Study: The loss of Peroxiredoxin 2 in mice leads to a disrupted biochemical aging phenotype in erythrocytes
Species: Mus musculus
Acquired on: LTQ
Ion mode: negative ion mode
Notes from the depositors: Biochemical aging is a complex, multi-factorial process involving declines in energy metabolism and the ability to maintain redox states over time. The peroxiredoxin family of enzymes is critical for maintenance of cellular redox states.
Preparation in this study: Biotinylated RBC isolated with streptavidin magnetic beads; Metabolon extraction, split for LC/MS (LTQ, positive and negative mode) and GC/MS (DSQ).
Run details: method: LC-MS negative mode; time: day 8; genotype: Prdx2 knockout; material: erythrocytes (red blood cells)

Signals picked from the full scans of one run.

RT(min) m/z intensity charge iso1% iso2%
4.55 443.4 9.9e2 - - -
4.56 417.8 2.7e3 - - -
4.56 332.7 2.0e3 - - -
4.56 546.4 1.7e3 - - -
4.56 436.8 1.4e3 - - -
4.56 432.6 1.4e3 - - -
4.56 442.4 1.4e3 - - -
4.56 414.2 1.4e3 - - -
4.56 338.3 1.3e3 - - -
4.56 506.8 1.2e3 - - -
4.56 340.3 1.2e3 - - -
4.56 597.5 1.1e3 - - -
4.56 353.5 9.5e2 - - -
4.56 628.8 9.4e2 - - -
4.57 245.9 1.3e3 - - -
4.57 406.6 1.2e3 - - -
4.57 425.8 1.0e3 - - -
4.57 568.4 1.0e3 - - -
4.58 174.3 8.8e3 - - -
4.58 462.5 1.6e3 - - -
4.58 327.5 1.3e3 - - -
4.58 363.6 1.3e3 - - -
4.58 530.3 1.2e3 - - -
4.58 259.1 1.2e3 - - -
4.58 423.6 1.0e3 - - -
4.58 450.6 9.6e2 - - -
4.59 418.4 4.9e3 - - -
4.59 348.4 1.6e3 - - -
4.59 455.9 1.4e3 - - -
4.59 453.7 1.1e3 - - -
4.59 608.8 1.1e3 1 56 -
4.59 518.8 1.1e3 - - -
4.59 396.4 2.3e3 - - -
4.59 371.0 2.0e3 - - -
4.59 326.8 1.8e3 - - -
4.59 332.4 1.4e3 - - -
4.59 500.7 1.2e3 - - -
4.59 430.0 1.1e3 - - -
4.59 291.3 1.1e3 - - -
4.60 239.1 3.4e3 - - -
